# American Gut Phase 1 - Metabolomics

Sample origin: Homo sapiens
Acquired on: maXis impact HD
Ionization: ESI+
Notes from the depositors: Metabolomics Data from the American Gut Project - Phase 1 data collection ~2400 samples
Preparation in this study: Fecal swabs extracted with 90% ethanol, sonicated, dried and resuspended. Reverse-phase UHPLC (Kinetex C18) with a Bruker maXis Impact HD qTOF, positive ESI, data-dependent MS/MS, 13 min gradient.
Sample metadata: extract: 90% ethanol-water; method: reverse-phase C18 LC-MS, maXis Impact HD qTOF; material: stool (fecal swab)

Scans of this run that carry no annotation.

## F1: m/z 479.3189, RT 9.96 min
peak_mz <- c(98.9829, 114.0806, 116.9957, 124.9357, 147.0168, 177.1149, 178.0618, 200.0040, 211.0514, 226.0080, 233.0982, 246.9945, 284.8145, 308.1340, 310.9326, 311.0082, 311.0670, 311.1329, 317.0970, 342.1882, 347.1917, 359.2101, 395.0047, 395.7075, 398.9969, 399.3636, 407.3217, 413.3068, 414.1175, 423.3529, 431.3658, 435.3627, 436.8883, 438.8817, 476.2921, 479.3224)
y <- c(11.8, 1.1, 0.9, 2.9, 1.1, 0.8, 1.7, 0.8, 0.9, 0.9, 1.0, 1.0, 1.0, 1.2, 1.0, 1.3, 1.2, 4.0, 1.3, 1.2, 0.8, 0.9, 1.6, 1.3, 1.6, 1.0, 0.8, 0.9, 1.1, 0.9, 1.1, 0.8, 1.2, 1.1, 1.1, 100.0)

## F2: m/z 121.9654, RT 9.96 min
peak_mz <- c(121.9650, 122.0666, 122.0957)
y <- c(100.0, 6.0, 23.3)

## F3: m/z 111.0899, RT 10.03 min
peak_mz <- c(109.0187, 111.0912)
y <- c(7.8, 100.0)

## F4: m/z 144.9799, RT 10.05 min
peak_mz <- c(121.9654, 123.9699, 131.9599, 144.9817)
y <- c(100.0, 2.2, 18.7, 34.9)

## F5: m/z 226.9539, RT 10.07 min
peak_mz <- c(90.9756, 158.9627, 176.8203, 184.2024, 197.1003)
y <- c(100.0, 39.7, 5.2, 7.5, 2.8)

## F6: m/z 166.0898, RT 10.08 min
peak_mz <- c(83.0596, 84.0497, 97.0763, 112.0485, 121.0762, 123.0540, 124.0856, 124.1272, 125.0796, 126.0597, 126.0777, 126.1039, 148.0864, 149.0881)
y <- c(4.3, 4.2, 3.3, 2.7, 2.2, 3.0, 100.0, 2.7, 13.9, 2.6, 2.3, 3.0, 8.4, 2.5)

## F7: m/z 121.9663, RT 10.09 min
peak_mz <- c(121.0816, 121.9659, 122.0701, 122.0963)
y <- c(9.6, 100.0, 8.1, 45.1)

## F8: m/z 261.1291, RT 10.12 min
peak_mz <- c(126.0274, 133.0609, 138.0992, 139.0815, 150.1052, 162.0667, 176.0714, 177.0976, 203.1154, 215.1581, 259.0749, 261.1324)
y <- c(5.1, 5.3, 5.1, 4.4, 5.1, 6.9, 6.7, 6.4, 5.1, 6.2, 5.1, 100.0)

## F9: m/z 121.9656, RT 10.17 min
peak_mz <- c(121.0762, 121.9646, 122.0710, 122.0970)
y <- c(3.2, 100.0, 25.8, 16.1)

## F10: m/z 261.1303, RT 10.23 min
peak_mz <- c(90.9613, 90.9746, 92.9798, 180.9815, 198.0238, 261.1289)
y <- c(5.5, 5.3, 3.4, 7.5, 3.7, 100.0)

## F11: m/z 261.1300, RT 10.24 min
peak_mz <- c(90.9744, 119.0711, 122.9798, 125.0300, 138.0986, 158.9639, 186.1841, 189.0870, 190.9875, 203.1059, 240.7445, 261.1278)
y <- c(10.3, 5.3, 6.5, 7.0, 7.3, 9.4, 7.6, 6.7, 6.5, 5.6, 4.7, 100.0)

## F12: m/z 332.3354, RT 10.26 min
peak_mz <- c(91.0527, 92.0568, 124.0880, 162.9848, 165.1078, 196.9913, 198.0132, 240.2692, 251.0939, 252.1115, 263.9554, 283.1557, 330.1619)
y <- c(59.1, 50.0, 77.3, 75.0, 59.1, 77.3, 36.3, 79.5, 59.1, 63.6, 43.2, 45.4, 100.0)

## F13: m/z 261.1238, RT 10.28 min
peak_mz <- c(90.9796, 125.0320, 126.0302, 142.0777, 192.0297, 194.0496, 219.0484, 261.1275)
y <- c(9.2, 6.5, 6.8, 9.5, 7.1, 5.2, 7.7, 100.0)

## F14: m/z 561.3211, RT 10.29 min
peak_mz <- c(80.9486, 126.0657, 133.0807, 133.9810, 158.9638, 169.9879, 187.0043, 225.0694, 233.0157, 259.1070, 274.9657, 299.3098, 311.3137, 312.3172, 354.8878, 356.2805, 372.9174, 389.2342, 416.2354, 424.2476, 433.2711, 445.2581, 457.2736, 479.3122, 494.9219, 515.2729, 515.3336, 523.2579, 536.3645, 559.3777, 559.4302, 559.5166, 561.3279)
y <- c(17.6, 18.5, 10.0, 6.9, 5.6, 6.6, 9.1, 6.0, 6.6, 6.9, 9.7, 7.2, 7.2, 5.6, 6.6, 6.9, 6.3, 6.3, 8.5, 9.1, 6.6, 5.0, 7.8, 7.2, 6.9, 5.6, 6.0, 5.6, 6.0, 57.7, 10.7, 100.0, 79.6)

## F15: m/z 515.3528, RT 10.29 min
peak_mz <- c(125.0885, 170.0217, 218.9106, 228.2500, 267.9882, 277.0735, 290.9980, 295.8872, 309.1281, 359.0040, 377.0200, 414.2378, 447.0668, 448.9898, 469.3164, 512.3246, 512.4417, 513.2724, 513.3437, 513.3693, 515.3564)
y <- c(9.6, 6.2, 6.8, 11.1, 4.9, 12.0, 6.8, 5.9, 9.3, 6.5, 6.8, 6.8, 10.2, 7.1, 4.9, 6.5, 8.9, 7.7, 5.6, 5.2, 100.0)

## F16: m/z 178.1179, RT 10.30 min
peak_mz <- c(119.0508, 121.0884, 131.0714, 133.0758, 178.1208)
y <- c(11.1, 3.9, 3.3, 6.8, 100.0)

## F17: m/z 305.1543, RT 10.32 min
peak_mz <- c(85.0320, 87.9759, 91.0526, 105.0036, 113.0576, 147.0114, 148.0926, 155.9632, 168.0356, 169.0413, 170.0280, 190.0179, 200.1137, 212.2302, 215.0020, 220.1799, 240.0373, 258.0081, 288.1126, 302.9597, 303.1370, 305.1581)
y <- c(6.4, 15.5, 10.4, 8.9, 6.4, 3.8, 7.8, 4.9, 10.4, 4.9, 4.2, 14.6, 6.1, 9.5, 7.4, 4.2, 3.8, 4.0, 4.2, 7.0, 7.4, 100.0)

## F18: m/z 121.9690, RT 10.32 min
peak_mz <- c(80.9349, 103.9558)
y <- c(100.0, 79.3)

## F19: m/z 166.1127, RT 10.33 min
peak_mz <- c(80.0564, 80.9451, 81.0413, 83.0653, 84.0456, 123.0910, 124.0478, 124.0860, 125.0690, 125.0882, 126.0843, 148.0484)
y <- c(2.3, 2.2, 5.8, 3.9, 7.4, 2.5, 2.9, 100.0, 10.5, 12.0, 3.9, 3.4)

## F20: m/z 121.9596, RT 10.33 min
peak_mz <- c(83.0603, 105.0617)
y <- c(100.0, 72.3)

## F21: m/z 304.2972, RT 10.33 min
peak_mz <- c(87.9753, 91.0574, 101.0716, 148.0012, 150.9830, 157.0707, 168.0331, 170.0288, 171.9809, 180.9647, 182.0803, 189.9930, 190.0198, 191.0199, 197.0860, 212.2390, 214.9920, 217.1575, 238.0786, 288.1887)
y <- c(20.5, 22.3, 18.7, 17.0, 22.3, 18.7, 51.8, 100.0, 22.3, 23.2, 25.0, 22.3, 33.9, 58.9, 16.1, 51.8, 16.1, 22.3, 20.5, 18.7)

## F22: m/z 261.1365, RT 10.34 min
peak_mz <- c(90.9778, 144.0528, 154.0517, 158.9627, 204.0931, 221.0840)
y <- c(100.0, 22.1, 19.2, 17.3, 17.3, 15.4)

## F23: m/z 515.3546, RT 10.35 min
peak_mz <- c(87.9755, 169.0387, 190.0251, 202.9011, 212.9912, 216.9223, 226.9557, 238.9932, 263.9537, 299.1371, 311.1368, 312.8341, 324.1899, 352.1563, 376.9429, 414.8651, 457.3392, 469.9603, 479.3285, 496.9490, 512.4984, 512.9441, 513.3334, 515.3531)
y <- c(11.2, 6.1, 5.4, 11.5, 9.1, 7.4, 15.9, 9.5, 8.4, 11.5, 7.4, 6.1, 10.8, 7.4, 8.4, 9.8, 7.1, 7.4, 8.1, 7.4, 5.4, 7.8, 9.1, 100.0)

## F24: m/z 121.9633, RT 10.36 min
peak_mz <- c(82.0693, 121.9654)
y <- c(9.6, 100.0)

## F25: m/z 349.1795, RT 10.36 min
peak_mz <- c(89.0567, 119.0021, 175.0325, 187.1077, 235.1275, 237.0168, 304.2600, 316.0866, 346.0556, 347.1667, 349.1837)
y <- c(10.2, 6.7, 8.9, 6.7, 8.9, 6.7, 6.7, 6.1, 5.1, 6.1, 100.0)

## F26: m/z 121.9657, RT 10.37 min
peak_mz <- c(121.0599, 121.0737, 121.9656, 122.0682, 122.0958)
y <- c(5.5, 10.6, 100.0, 9.9, 17.8)

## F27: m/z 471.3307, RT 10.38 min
peak_mz <- c(132.9842, 148.0056, 168.9956, 175.0311, 204.9811, 226.9454, 234.0137, 255.0061, 333.0727, 333.1985, 362.9876, 408.0553, 428.9771, 429.2032, 451.7997, 453.3516, 468.4128, 469.3885, 471.3272)
y <- c(6.3, 6.3, 7.5, 6.3, 5.5, 9.8, 8.1, 4.6, 5.5, 6.6, 5.8, 11.8, 4.9, 10.4, 6.3, 7.8, 12.4, 9.2, 100.0)

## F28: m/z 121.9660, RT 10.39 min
peak_mz <- c(80.9396, 80.9728, 121.9652)
y <- c(3.8, 6.1, 100.0)

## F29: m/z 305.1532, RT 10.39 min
peak_mz <- c(91.0501, 133.0421, 135.9875, 152.0085, 155.9662, 168.0408, 170.0301, 174.0255, 190.0131, 191.0672, 212.2371, 213.2389, 214.0607, 215.0009, 236.9914, 246.1167, 258.0041, 264.9640, 288.0363, 303.1431, 305.1554)
y <- c(12.7, 7.8, 7.2, 5.5, 8.8, 8.8, 20.8, 6.5, 10.7, 6.2, 31.3, 24.4, 8.5, 7.2, 5.5, 9.4, 18.2, 10.7, 6.5, 27.4, 100.0)

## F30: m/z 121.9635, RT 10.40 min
peak_mz <- c(83.0610, 121.9661)
y <- c(6.5, 100.0)

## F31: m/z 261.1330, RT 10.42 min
peak_mz <- c(90.9748, 135.0066, 159.1137, 180.0705, 186.1202, 198.9933, 238.9930, 261.1307)
y <- c(4.0, 4.3, 4.2, 4.9, 3.4, 6.0, 5.9, 100.0)

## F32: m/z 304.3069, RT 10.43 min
peak_mz <- c(80.9475, 87.9783, 90.9757, 91.0552, 104.0085, 145.1029, 151.0095, 152.0121, 155.9623, 167.9868, 168.0383, 170.0273, 190.0168, 191.0110, 208.0254, 212.2377, 214.9937, 227.1117, 234.0246, 234.9724, 244.1302, 258.0066, 287.1838)
y <- c(14.2, 15.7, 17.3, 48.0, 18.9, 15.0, 16.5, 31.5, 21.3, 16.5, 100.0, 33.1, 42.5, 12.6, 15.0, 56.7, 16.5, 15.7, 14.2, 15.0, 12.6, 15.7, 19.7)

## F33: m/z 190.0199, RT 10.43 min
peak_mz <- c(87.9756, 104.0078, 105.0021, 106.9042, 122.0162, 132.0817, 145.0599, 146.9758, 147.0124, 148.0104, 148.0822, 165.9876)
y <- c(17.8, 100.0, 7.6, 4.7, 5.5, 8.2, 9.0, 5.5, 10.5, 10.5, 6.1, 5.0)

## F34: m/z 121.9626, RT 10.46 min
peak_mz <- c(82.0646, 90.9336, 121.9654)
y <- c(7.9, 9.5, 100.0)

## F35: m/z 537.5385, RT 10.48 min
peak_mz <- c(101.0729, 119.0062, 133.0861, 147.0134, 158.9609, 160.0363, 163.1162, 219.0221, 221.2082, 233.0249, 254.2477, 258.0188, 268.9615, 281.2960, 282.2794, 283.2799, 284.2853, 289.7405, 299.3076, 300.3044, 307.0039, 310.3325, 317.2153, 369.0808, 375.2392, 400.9609, 402.9447, 426.7981, 431.9516, 473.1199, 479.3185, 480.3298, 534.3290, 534.9524, 535.9233, 537.5428)
y <- c(5.1, 4.7, 5.9, 10.2, 3.9, 6.5, 4.7, 4.3, 3.9, 4.1, 10.4, 6.1, 4.5, 30.7, 100.0, 23.3, 4.9, 3.9, 13.1, 5.9, 4.3, 5.5, 6.1, 3.9, 6.8, 4.5, 5.9, 3.7, 5.7, 4.9, 19.8, 4.9, 3.7, 4.1, 4.9, 51.5)

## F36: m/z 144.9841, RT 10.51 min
peak_mz <- c(121.9655, 122.9686, 131.9609, 144.9807)
y <- c(100.0, 2.1, 27.7, 23.5)
